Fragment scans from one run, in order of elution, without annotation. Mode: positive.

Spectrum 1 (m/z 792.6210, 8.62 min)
Ion m/z, norm. int.
184.0735, 100
734.5695, 21
86.0970, 16
125.0000, 7
735.5759, 6
337.2738, 5
185.0767, 3
60.0816, 3

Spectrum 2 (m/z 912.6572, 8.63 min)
Ion m/z, norm. int.
184.0735, 100
854.6038, 19
86.0971, 16
124.9999, 13
855.6125, 8
185.0771, 6
146.9819, 4

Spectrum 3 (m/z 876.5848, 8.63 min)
Ion m/z, norm. int.
184.0735, 100
86.0971, 32
876.5834, 26
657.5381, 21
146.9815, 19
817.5131, 9
125.0002, 7
760.5850, 7
761.5881, 4
782.5683, 3
95.0861, 3
658.5469, 3
81.0710, 2
804.6289, 2
300.0124, 2
71.0860, 2

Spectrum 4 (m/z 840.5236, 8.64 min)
Ion m/z, norm. int.
184.0736, 100
146.9819, 30
86.0970, 28
782.5684, 26
599.4983, 13
840.5226, 10
125.0002, 4
572.9669, 3
382.9860, 3
138.8665, 3
95.0861, 3
81.0701, 3
69.0704, 3
87.1002, 3
137.0990, 2

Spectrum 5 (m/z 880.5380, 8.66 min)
Ion m/z, norm. int.
184.0734, 100
86.0971, 21
125.0001, 12
185.0773, 3
782.5641, 2

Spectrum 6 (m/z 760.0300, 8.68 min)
Ion m/z, norm. int.
184.0735, 100
86.0971, 15
125.0001, 10
60.0817, 3

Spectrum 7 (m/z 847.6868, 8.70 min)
Ion m/z, norm. int.
184.0735, 100
86.0971, 18
760.5854, 12
125.0001, 9
185.0769, 5
60.0816, 3
761.5864, 3

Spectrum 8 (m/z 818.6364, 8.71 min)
Ion m/z, norm. int.
184.0735, 100
760.5858, 17
86.0971, 14
125.0001, 7
761.5883, 5
185.0773, 3
60.0816, 3

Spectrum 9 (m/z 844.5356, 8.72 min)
Ion m/z, norm. int.
184.0735, 100
86.0971, 25
125.0002, 12
844.5352, 11
786.5977, 4
60.0815, 4
104.1074, 3

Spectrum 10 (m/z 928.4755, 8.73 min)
Ion m/z, norm. int.
184.0735, 100
86.0971, 20
928.4677, 13
125.0001, 12
185.0772, 6
71.0740, 2

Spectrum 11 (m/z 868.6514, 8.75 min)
Ion m/z, norm. int.
184.0734, 100
810.6006, 17
86.0971, 17
125.0000, 8
811.6041, 6
185.0768, 3

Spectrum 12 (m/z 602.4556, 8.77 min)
Ion m/z, norm. int.
526.4389, 100
527.4420, 21
316.2403, 14
392.2566, 12
252.2324, 7
602.4532, 4
224.2369, 4
374.2462, 4
280.2635, 4
95.0861, 4
81.0706, 3
67.0550, 3
71.0863, 3
57.0707, 3
69.0707, 2
262.2535, 2
98.0969, 2
109.1016, 2

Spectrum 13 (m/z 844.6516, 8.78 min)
Ion m/z, norm. int.
184.0735, 100
86.0971, 18
786.6017, 12
125.0001, 11
787.6045, 4
60.0816, 4
185.0777, 3

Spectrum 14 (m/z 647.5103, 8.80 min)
Ion m/z, norm. int.
526.4390, 100
527.4421, 24
316.2404, 15
602.4562, 10
392.2562, 10
252.2321, 5
224.2378, 4
280.2633, 3
374.2458, 3
95.0861, 3
603.4595, 3
57.0707, 3
67.0550, 2
393.2627, 2
81.0706, 2

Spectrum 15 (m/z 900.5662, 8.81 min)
Ion m/z, norm. int.
832.5820, 100
146.9818, 61
649.5164, 43
86.0970, 40
833.5869, 38
184.0732, 27
773.5104, 12
650.5204, 12
71.0741, 6
341.3069, 6
95.0866, 5
81.0710, 5
125.0009, 5
627.5364, 4
489.2394, 4
79.0549, 3
91.0552, 3
67.0553, 3
774.5120, 2
119.0864, 2
71.0866, 2
85.1020, 2
83.0865, 2
105.0707, 2

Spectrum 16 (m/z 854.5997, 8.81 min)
Ion m/z, norm. int.
184.0734, 100
86.0971, 23
125.0000, 12
854.6055, 11
185.0763, 5
60.0817, 3

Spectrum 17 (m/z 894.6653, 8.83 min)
Ion m/z, norm. int.
184.0735, 100
836.6159, 21
86.0971, 18
125.0001, 11
837.6188, 7
185.0772, 3

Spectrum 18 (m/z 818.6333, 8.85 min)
Ion m/z, norm. int.
184.0734, 100
760.5858, 18
86.0970, 16
125.0000, 9
761.5884, 6
60.0815, 3
185.0768, 3

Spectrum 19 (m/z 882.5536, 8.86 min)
Ion m/z, norm. int.
184.0735, 100
86.0971, 18
125.0001, 11
882.5493, 10
185.0768, 3

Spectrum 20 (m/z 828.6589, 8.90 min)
Ion m/z, norm. int.
184.0735, 100
86.0970, 15
770.6057, 15
125.0001, 8
771.6086, 5
185.0773, 3
60.0815, 2

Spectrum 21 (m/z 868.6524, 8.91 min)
Ion m/z, norm. int.
184.0734, 100
810.6002, 22
86.0971, 18
125.0001, 9
811.6038, 8
185.0774, 3

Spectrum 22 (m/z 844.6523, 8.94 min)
Ion m/z, norm. int.
184.0735, 100
786.6010, 17
86.0971, 15
125.0001, 8
787.6053, 6
60.0817, 3
185.0770, 3

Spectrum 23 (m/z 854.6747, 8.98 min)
Ion m/z, norm. int.
184.0735, 100
86.0971, 19
796.6194, 13
125.0000, 10
60.0817, 4
797.6280, 4
185.0769, 3

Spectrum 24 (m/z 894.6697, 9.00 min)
Ion m/z, norm. int.
184.0735, 100
86.0971, 19
836.6159, 17
125.0000, 9
837.6241, 6
146.9822, 5
185.0765, 5
808.5779, 4
809.5848, 3

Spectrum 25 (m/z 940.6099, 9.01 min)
Ion m/z, norm. int.
184.0735, 100
86.0971, 27
882.5504, 24
125.0001, 11
146.9818, 7
883.5597, 7
808.5771, 6
185.0769, 2
270.0832, 2
809.5856, 2
663.8851, 2

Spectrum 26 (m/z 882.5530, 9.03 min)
Ion m/z, norm. int.
184.0735, 100
86.0971, 19
882.5513, 12
125.0001, 11
185.0773, 3

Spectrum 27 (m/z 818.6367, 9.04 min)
Ion m/z, norm. int.
184.0736, 100
86.0972, 17
760.5822, 14
125.0000, 9
59.0613, 5
185.0767, 3

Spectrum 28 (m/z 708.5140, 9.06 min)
Ion m/z, norm. int.
495.2665, 100
663.4544, 78
439.2039, 51
551.3294, 47
383.1410, 43
607.3924, 29
327.0790, 26
664.4575, 25
496.2709, 19
708.5147, 13
57.0708, 12
440.2061, 11
552.3335, 8
384.1438, 6
608.3911, 6
439.2622, 3
251.0475, 2
328.0817, 2
655.7958, 2

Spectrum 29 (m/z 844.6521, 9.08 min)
Ion m/z, norm. int.
184.0735, 100
786.6014, 18
86.0971, 16
125.0001, 8
787.6049, 5
185.0770, 3
60.0816, 3

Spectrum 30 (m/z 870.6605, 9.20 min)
Ion m/z, norm. int.
184.0735, 100
86.0970, 20
812.6141, 13
125.0002, 9
185.0771, 6
811.5981, 4
813.6135, 4
146.9827, 3
104.1077, 2

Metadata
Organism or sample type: Homo sapiens
Extract: chloroform/methanol (2:1)
Material: plasma
Project: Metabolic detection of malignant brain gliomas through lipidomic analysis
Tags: Malignant brain gliomas, Lipidomics
Accession: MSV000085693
